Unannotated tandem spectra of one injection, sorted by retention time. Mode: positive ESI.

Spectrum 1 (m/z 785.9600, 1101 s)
mass | Intensity
657.4484 | 118
697.5793 | 87
711.5479 | 172
723.4612 | 125
725.4055 | 237
741.5688 | 204
742.3965 | 100
749.3555 | 180
750.5145 | 81
753.4050 | 999
754.4030 | 293
755.5025 | 100
767.4450 | 641
768.5761 | 240

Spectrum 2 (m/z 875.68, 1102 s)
mass | Intensity
747.5942 | 162
757.4843 | 81
787.4852 | 64
801.5253 | 141
813.5057 | 148
815.5936 | 107
831.4706 | 263
832.6052 | 72
839.5162 | 157
843.5101 | 999
844.5328 | 168
845.6589 | 105
857.5291 | 616
858.6179 | 152

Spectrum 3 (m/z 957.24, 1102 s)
mass | Intensity
828.6086 | 180
829.5637 | 147
882.6622 | 114
883.5054 | 155
895.5436 | 150
897.5057 | 170
912.7103 | 292
913.6346 | 289
920.6097 | 206
921.5274 | 177
924.5420 | 999
925.5532 | 916
938.6194 | 707
939.5412 | 569

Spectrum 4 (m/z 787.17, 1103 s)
mass | Intensity
659.5500 | 139
711.6155 | 89
713.4341 | 148
725.4849 | 113
726.4770 | 80
727.5182 | 176
736.5112 | 79
742.5703 | 171
743.4559 | 285
751.5173 | 132
754.4233 | 853
755.4600 | 999
768.4428 | 606
769.4222 | 620

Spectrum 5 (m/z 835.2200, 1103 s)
mass | Intensity
557.1489 | 256
561.2556 | 214
687.3159 | 380
707.5858 | 144
761.4721 | 149
775.4295 | 188
790.5297 | 189
791.4905 | 331
798.6539 | 165
799.4898 | 158
802.5403 | 764
803.4568 | 999
816.5760 | 549
817.4789 | 731

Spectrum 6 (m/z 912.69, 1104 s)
mass | Intensity
784.6476 | 151
794.4731 | 74
836.5905 | 103
838.4572 | 139
850.4858 | 136
852.5971 | 125
853.5230 | 173
868.5178 | 307
869.5526 | 75
876.6018 | 245
880.5378 | 999
881.5649 | 335
894.4834 | 846
895.4691 | 260

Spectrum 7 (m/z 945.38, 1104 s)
mass | Intensity
816.4791 | 126
817.5659 | 246
870.5706 | 123
871.6337 | 222
883.5723 | 165
885.6415 | 183
900.5550 | 216
901.5228 | 320
908.5815 | 139
909.6263 | 175
912.5319 | 999
913.5287 | 828
926.4962 | 580
927.5486 | 741

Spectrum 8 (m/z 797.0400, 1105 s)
mass | Intensity
668.3004 | 116
669.3679 | 177
723.5673 | 117
735.5164 | 146
736.4972 | 150
737.4318 | 215
752.4804 | 198
753.4698 | 284
760.5872 | 129
761.4584 | 128
764.4066 | 999
765.4210 | 889
778.4244 | 591
779.4669 | 587

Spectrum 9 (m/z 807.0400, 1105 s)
mass | Intensity
678.5553 | 159
679.5113 | 163
733.4786 | 157
744.5368 | 137
745.4888 | 182
746.5162 | 202
747.4570 | 247
762.5221 | 274
763.4313 | 279
770.4059 | 230
774.5124 | 999
775.5056 | 973
788.4879 | 859
789.4567 | 581

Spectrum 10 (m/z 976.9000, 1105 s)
mass | Intensity
848.5842 | 134
849.6258 | 112
858.5449 | 98
902.4009 | 193
903.4807 | 176
917.5411 | 123
932.6225 | 221
933.5388 | 193
940.6177 | 202
944.5314 | 999
945.5412 | 568
947.6094 | 102
958.5504 | 781
959.5527 | 475

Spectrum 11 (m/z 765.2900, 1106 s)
mass | Intensity
637.4246 | 162
691.4352 | 186
703.5419 | 101
704.5239 | 100
705.4642 | 196
715.5456 | 78
720.5049 | 134
721.4810 | 296
728.4241 | 83
729.4970 | 135
732.4454 | 609
733.4167 | 999
746.4858 | 397
747.3972 | 622

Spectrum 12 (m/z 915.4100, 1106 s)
mass | Intensity
787.3817 | 205
827.5330 | 100
841.4738 | 130
853.5375 | 95
854.5485 | 116
855.5248 | 192
870.7643 | 155
871.5881 | 233
878.6047 | 141
879.6253 | 185
882.5698 | 765
883.5147 | 999
896.6978 | 397
897.5967 | 568

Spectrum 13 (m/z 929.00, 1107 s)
mass | Intensity
800.5901 | 147
801.6096 | 159
855.5916 | 169
867.5326 | 116
868.5055 | 106
869.5423 | 148
884.5909 | 184
885.4337 | 191
892.6126 | 153
893.4853 | 168
896.5432 | 999
897.4907 | 884
910.5462 | 583
911.5556 | 520

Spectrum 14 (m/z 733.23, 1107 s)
mass | Intensity
605.4365 | 105
657.4483 | 112
658.4500 | 137
659.4846 | 187
670.4345 | 102
671.4216 | 169
672.5557 | 195
673.4152 | 205
688.4268 | 277
689.4521 | 304
700.4686 | 999
701.4498 | 882
714.4553 | 588
715.4545 | 729

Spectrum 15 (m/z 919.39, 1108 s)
mass | Intensity
790.5779 | 125
791.4807 | 255
845.5630 | 163
857.5838 | 170
858.6846 | 135
859.6256 | 223
874.5429 | 160
875.5565 | 241
882.7415 | 161
883.6660 | 144
886.5642 | 858
887.5543 | 999
900.5067 | 534
901.5690 | 799

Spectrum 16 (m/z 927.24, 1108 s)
mass | Intensity
798.6903 | 126
799.6248 | 210
853.4533 | 136
865.5726 | 119
867.4529 | 100
877.5596 | 100
882.4907 | 248
883.6021 | 213
890.6677 | 123
891.5688 | 196
894.5394 | 879
895.4980 | 999
908.5122 | 479
909.5975 | 574

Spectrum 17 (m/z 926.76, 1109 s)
mass | Intensity
798.5928 | 189
799.5353 | 87
852.4289 | 173
853.5128 | 112
864.6667 | 100
866.5677 | 151
867.5871 | 119
882.5644 | 294
883.7031 | 228
890.5645 | 223
894.4932 | 999
895.5853 | 454
908.5559 | 761
909.5309 | 325

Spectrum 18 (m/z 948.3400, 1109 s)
mass | Intensity
819.5660 | 171
820.5671 | 100
873.5432 | 114
885.5728 | 107
887.5308 | 140
903.5041 | 298
904.4931 | 114
911.4975 | 142
912.5887 | 135
915.5372 | 999
916.5123 | 536
917.4017 | 82
929.5068 | 593
930.5490 | 278

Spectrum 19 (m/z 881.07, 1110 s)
mass | Intensity
752.5234 | 109
806.4704 | 133
807.5208 | 172
818.5516 | 109
819.4916 | 102
820.5986 | 156
821.4847 | 238
836.5571 | 252
837.5583 | 167
844.5558 | 169
848.4404 | 999
849.5016 | 601
862.5712 | 672
863.6334 | 405

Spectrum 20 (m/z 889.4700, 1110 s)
mass | Intensity
761.5408 | 215
815.6395 | 241
825.4250 | 114
827.4430 | 109
829.6788 | 223
845.4424 | 524
853.5894 | 197
856.9169 | 505
857.5334 | 999
858.5654 | 134
859.6765 | 171
870.7512 | 278
871.5170 | 984
872.5440 | 163

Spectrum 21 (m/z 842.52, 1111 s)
mass | Intensity
714.5319 | 122
766.4991 | 91
768.5934 | 173
780.5757 | 101
782.4679 | 203
783.5535 | 101
798.5552 | 276
799.6180 | 121
806.5046 | 182
809.8566 | 237
810.5283 | 975
811.5633 | 208
824.4666 | 999
825.5288 | 169

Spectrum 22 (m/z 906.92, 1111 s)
mass | Intensity
778.4506 | 200
832.3946 | 155
833.5294 | 110
845.4665 | 106
846.6291 | 144
847.4997 | 216
862.5422 | 290
863.5616 | 198
870.3053 | 171
871.6591 | 123
874.4763 | 999
875.5206 | 802
888.4932 | 656
889.4806 | 450

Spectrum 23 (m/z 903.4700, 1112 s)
mass | Intensity
775.7204 | 127
815.6940 | 124
827.5170 | 115
829.4193 | 172
841.3271 | 190
843.3784 | 179
853.5359 | 134
859.3719 | 365
867.6552 | 149
870.7076 | 406
871.5544 | 999
884.9155 | 272
885.6021 | 546
886.4041 | 101

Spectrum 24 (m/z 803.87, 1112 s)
mass | Intensity
675.4811 | 133
676.5654 | 67
729.4938 | 104
739.4045 | 83
741.4550 | 109
743.3941 | 135
744.4655 | 70
759.5198 | 221
760.4460 | 137
767.4413 | 117
771.4785 | 999
772.4865 | 344
785.4850 | 566
786.5745 | 234

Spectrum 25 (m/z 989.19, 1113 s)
mass | Intensity
860.6162 | 235
861.5992 | 228
913.9628 | 111
915.5656 | 138
926.5527 | 105
928.5447 | 103
929.5668 | 121
944.5945 | 328
945.5498 | 229
952.7361 | 204
956.5930 | 999
957.5212 | 968
970.5894 | 673
971.4902 | 542

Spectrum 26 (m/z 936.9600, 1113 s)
mass | Intensity
808.5547 | 146
809.6279 | 175
862.6738 | 132
863.6074 | 165
874.5733 | 135
876.6169 | 124
877.6171 | 138
892.6631 | 324
893.6270 | 158
900.4949 | 167
904.5928 | 999
905.5490 | 654
918.5291 | 718
919.5466 | 460

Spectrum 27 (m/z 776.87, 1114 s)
mass | Intensity
648.4677 | 110
702.5685 | 91
703.4724 | 139
714.4689 | 104
716.4752 | 102
717.4265 | 157
732.5003 | 233
733.5123 | 250
740.4996 | 159
741.4977 | 119
744.4524 | 999
745.4578 | 884
758.4869 | 624
759.4379 | 550

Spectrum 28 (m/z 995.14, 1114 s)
mass | Intensity
866.5756 | 196
867.5178 | 154
920.5618 | 79
921.5502 | 163
933.6050 | 76
935.5594 | 110
950.6692 | 148
951.6309 | 174
958.6910 | 173
959.6532 | 113
962.5054 | 999
963.5682 | 810
976.5885 | 584
977.5536 | 461

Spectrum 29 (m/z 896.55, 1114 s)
mass | Intensity
764.5991 | 65
768.5180 | 86
808.4026 | 98
822.6576 | 111
834.5959 | 95
836.6384 | 183
846.5880 | 79
852.4391 | 244
860.5285 | 125
863.5359 | 144
864.5146 | 999
865.5242 | 192
878.4014 | 602
879.6820 | 92

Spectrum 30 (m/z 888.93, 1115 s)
mass | Intensity
760.6061 | 126
813.2424 | 118
814.4642 | 147
815.5569 | 157
826.3942 | 107
828.5211 | 171
829.3790 | 171
844.4974 | 217
845.4338 | 140
852.4993 | 156
856.5051 | 999
857.5103 | 475
870.5463 | 658
871.4664 | 519

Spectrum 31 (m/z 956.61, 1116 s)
mass | Intensity
828.5880 | 215
883.5308 | 94
897.6909 | 97
911.6678 | 126
912.6408 | 384
913.5148 | 108
919.5859 | 104
920.5611 | 130
923.8457 | 452
924.6100 | 999
925.6226 | 202
937.9554 | 317
938.6824 | 563
939.5142 | 149

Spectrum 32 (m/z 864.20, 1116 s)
mass | Intensity
703.4548 | 74
735.5571 | 92
789.5661 | 137
790.4974 | 74
801.5678 | 90
803.5435 | 150
819.5341 | 227
820.5380 | 101
827.5488 | 143
831.4965 | 999
832.4581 | 334
833.4916 | 86
845.4818 | 593
846.4938 | 305

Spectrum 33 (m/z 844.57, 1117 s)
mass | Intensity
698.2260 | 72
716.6613 | 73
756.4116 | 75
768.3768 | 108
770.5646 | 241
782.3145 | 184
784.3344 | 260
785.4402 | 88
800.5215 | 455
808.7310 | 132
812.3741 | 999
813.4112 | 241
826.4597 | 613
827.4092 | 163

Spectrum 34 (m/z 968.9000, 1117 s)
mass | Intensity
840.5300 | 158
841.5967 | 143
894.6038 | 99
895.5743 | 125
908.4786 | 159
909.4856 | 111
924.5848 | 212
925.6838 | 214
932.5636 | 243
936.5212 | 999
937.6739 | 497
949.9548 | 83
950.6319 | 734
951.6236 | 344

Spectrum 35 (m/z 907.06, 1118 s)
mass | Intensity
778.5629 | 111
779.5917 | 211
832.5128 | 124
845.5596 | 162
846.5633 | 111
847.6328 | 123
862.5957 | 261
863.6060 | 291
870.5051 | 117
874.5289 | 999
875.5437 | 744
877.5257 | 127
888.5209 | 619
889.4849 | 502

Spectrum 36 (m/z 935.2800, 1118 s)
mass | Intensity
789.5300 | 96
806.4969 | 119
807.5338 | 158
861.5604 | 164
874.5507 | 104
875.6129 | 104
890.6207 | 249
891.6068 | 207
898.5526 | 121
899.5278 | 122
902.5388 | 999
903.5021 | 868
916.5170 | 581
917.5023 | 596

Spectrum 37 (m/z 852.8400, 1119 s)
mass | Intensity
725.4648 | 139
778.5975 | 124
779.6027 | 133
790.5336 | 104
792.4079 | 107
793.4932 | 146
808.4825 | 203
809.4979 | 201
816.6041 | 210
817.5571 | 99
820.4554 | 999
821.4810 | 631
834.5092 | 738
835.4858 | 542

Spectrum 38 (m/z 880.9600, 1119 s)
mass | Intensity
738.4709 | 99
752.4875 | 110
753.5457 | 178
807.5773 | 132
820.6166 | 97
821.4970 | 175
836.5597 | 184
837.4266 | 209
844.4564 | 126
845.4769 | 124
848.4575 | 999
849.4754 | 725
862.5727 | 774
863.4826 | 446

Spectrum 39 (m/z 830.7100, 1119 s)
mass | Intensity
742.4946 | 93
756.3458 | 156
757.3342 | 176
768.5506 | 134
770.5656 | 215
771.5382 | 142
786.5297 | 307
787.4269 | 135
798.4808 | 999
799.4833 | 405
800.5444 | 107
802.4583 | 102
812.4526 | 605
813.5039 | 400

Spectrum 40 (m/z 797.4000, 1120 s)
mass | Intensity
669.4615 | 255
723.5676 | 209
735.6125 | 151
737.4102 | 237
752.7108 | 114
753.5090 | 319
761.5417 | 132
764.6629 | 457
765.5043 | 999
766.5065 | 100
767.5728 | 96
769.6697 | 110
778.6558 | 316
779.5411 | 684

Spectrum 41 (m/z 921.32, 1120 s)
mass | Intensity
792.6569 | 101
793.6172 | 197
847.5308 | 177
859.6570 | 120
860.6506 | 111
861.4922 | 133
876.5672 | 279
877.6197 | 327
884.5966 | 129
885.6597 | 112
888.4969 | 954
889.5802 | 999
902.5597 | 596
903.5375 | 673

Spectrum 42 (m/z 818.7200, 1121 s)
mass | Intensity
690.2993 | 145
744.4929 | 192
756.4523 | 109
757.4867 | 185
758.5218 | 268
759.5197 | 161
774.4365 | 120
775.5305 | 153
782.4913 | 203
786.4661 | 999
787.4489 | 459
790.6326 | 135
800.4697 | 786
801.4969 | 342

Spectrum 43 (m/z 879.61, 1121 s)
mass | Intensity
751.5270 | 106
803.7117 | 109
805.4720 | 218
817.5886 | 118
818.9299 | 67
819.5546 | 133
829.5139 | 72
835.5284 | 255
843.4075 | 157
847.4934 | 999
848.5512 | 136
849.6194 | 96
861.5406 | 649
862.6979 | 116

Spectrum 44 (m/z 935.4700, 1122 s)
mass | Intensity
807.5403 | 185
860.5252 | 77
861.4604 | 123
873.6268 | 74
875.6541 | 153
890.6192 | 80
891.5357 | 220
899.5623 | 131
902.5604 | 593
903.4666 | 999
904.4882 | 105
916.6918 | 268
917.5741 | 517
918.5656 | 75

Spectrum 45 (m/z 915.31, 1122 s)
mass | Intensity
787.5846 | 175
840.4619 | 138
841.4315 | 148
853.5837 | 144
854.5611 | 106
855.6085 | 129
870.5649 | 228
871.5410 | 302
878.5531 | 148
879.5580 | 144
882.4985 | 926
883.5396 | 999
896.5583 | 564
897.5981 | 579

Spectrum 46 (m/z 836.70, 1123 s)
mass | Intensity
688.3376 | 136
708.6398 | 124
709.4904 | 93
762.5346 | 116
776.4984 | 153
777.4786 | 134
792.4853 | 263
793.6218 | 168
800.7194 | 124
801.4369 | 95
804.4731 | 999
805.4688 | 458
818.5193 | 717
819.5225 | 321

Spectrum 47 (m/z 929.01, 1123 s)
mass | Intensity
800.0527 | 119
800.8837 | 133
855.5010 | 118
866.6014 | 128
867.5293 | 104
868.5469 | 129
884.5610 | 268
885.5734 | 277
892.4537 | 159
893.5667 | 137
896.5311 | 999
897.5692 | 669
910.5549 | 646
911.5485 | 485

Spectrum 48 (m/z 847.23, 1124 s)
mass | Intensity
719.5263 | 169
759.6224 | 87
773.4695 | 97
785.5214 | 100
786.4153 | 113
787.4577 | 150
802.5411 | 159
803.5411 | 247
810.5743 | 85
811.5031 | 186
814.4722 | 666
815.4595 | 999
828.5025 | 416
829.4340 | 668

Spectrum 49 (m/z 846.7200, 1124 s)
mass | Intensity
719.3860 | 119
772.7135 | 108
773.5027 | 108
785.7902 | 155
786.7287 | 178
796.5878 | 152
802.3943 | 303
803.4495 | 154
810.6026 | 120
814.4368 | 999
815.4880 | 390
816.4383 | 131
828.4726 | 549
829.4221 | 345

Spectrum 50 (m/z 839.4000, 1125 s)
mass | Intensity
707.6083 | 133
765.5422 | 194
777.4470 | 205
779.4640 | 205
794.9600 | 167
795.5727 | 262
802.9175 | 102
803.6302 | 177
806.5778 | 204
807.5013 | 999
809.5968 | 146
811.5275 | 110
820.8907 | 411
821.5440 | 532

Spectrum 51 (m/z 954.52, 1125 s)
mass | Intensity
826.2524 | 263
892.6588 | 101
893.5867 | 116
894.5759 | 122
909.6179 | 233
910.6094 | 290
917.7776 | 151
918.5188 | 147
921.5962 | 844
922.5510 | 999
923.5347 | 136
935.5371 | 508
936.5090 | 611
937.5753 | 104

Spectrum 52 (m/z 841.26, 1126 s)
mass | Intensity
713.5819 | 178
766.5996 | 137
767.5538 | 224
778.6997 | 119
779.5746 | 139
780.4925 | 143
781.4571 | 280
796.5800 | 185
797.4528 | 370
805.4370 | 126
808.5124 | 999
809.5156 | 983
822.5356 | 589
823.4415 | 759

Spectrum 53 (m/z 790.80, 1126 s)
mass | Intensity
662.5408 | 102
716.4644 | 101
717.4775 | 147
728.5438 | 93
729.5888 | 85
730.5129 | 158
731.5123 | 139
746.4663 | 274
747.4880 | 180
754.5624 | 133
758.3918 | 999
759.3621 | 475
772.4457 | 546
773.4648 | 338

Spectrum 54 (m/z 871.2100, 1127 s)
mass | Intensity
795.4330 | 144
796.5684 | 220
797.5051 | 179
808.7045 | 165
810.5303 | 180
811.5661 | 191
826.5596 | 252
827.5867 | 423
834.5483 | 206
835.6356 | 210
838.5523 | 999
839.4506 | 939
852.5308 | 843
853.5266 | 762

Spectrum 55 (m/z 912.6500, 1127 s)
mass | Intensity
784.5983 | 184
838.4866 | 188
850.5157 | 128
852.5197 | 193
853.5634 | 105
862.4277 | 106
868.4902 | 315
869.4963 | 108
876.4788 | 194
879.8922 | 186
880.6147 | 999
881.5509 | 207
894.5358 | 728
895.4577 | 180

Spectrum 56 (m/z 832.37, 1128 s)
mass | Intensity
704.4786 | 218
757.5402 | 165
758.5117 | 233
771.5396 | 173
772.4453 | 315
782.5759 | 121
787.6525 | 203
788.4990 | 335
796.6193 | 122
799.5514 | 999
800.5250 | 971
801.5504 | 172
813.5709 | 498
814.5294 | 838

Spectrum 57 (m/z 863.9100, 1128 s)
mass | Intensity
735.5609 | 165
787.4062 | 70
789.4330 | 117
799.5412 | 76
801.4660 | 68
803.4755 | 136
804.4183 | 79
819.4730 | 274
820.5110 | 109
827.5914 | 125
831.4852 | 999
832.4634 | 331
845.5011 | 593
846.3990 | 256

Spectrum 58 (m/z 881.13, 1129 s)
mass | Intensity
752.4780 | 131
753.4902 | 140
806.5696 | 116
807.5646 | 154
819.5093 | 108
821.5449 | 210
836.4994 | 204
837.5917 | 179
844.5055 | 152
845.4332 | 109
848.4434 | 999
849.4879 | 677
862.5351 | 627
863.5435 | 367

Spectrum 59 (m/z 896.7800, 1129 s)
mass | Intensity
768.5795 | 150
822.5148 | 147
823.5850 | 107
834.4692 | 102
835.7044 | 90
836.4628 | 165
846.4822 | 93
852.6249 | 278
853.5760 | 132
860.3173 | 83
864.4591 | 999
865.4589 | 441
878.4614 | 712
879.6082 | 321

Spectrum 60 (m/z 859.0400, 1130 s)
mass | Intensity
784.5699 | 215
785.5238 | 204
796.5778 | 143
798.5009 | 177
799.4476 | 282
814.4430 | 366
815.5187 | 293
822.4641 | 180
823.3825 | 152
826.4845 | 999
827.5068 | 748
829.5106 | 145
840.4263 | 735
841.5696 | 635

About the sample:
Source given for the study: uncultured eukaryote
Mass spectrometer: LTQ XL
Preparation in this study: Seawater dissolved organic matter extracted on PPL resin, eluted with methanol; LTQ XL mass spectrometry.
Sample: extract: PPL resin solid-phase extraction, methanol eluate; material: marine dissolved organic matter from seawater; method: LTQ XL; setting: pier seawater
Project: SIO Pierwater Marine DOM extract by PPL Resin
Repository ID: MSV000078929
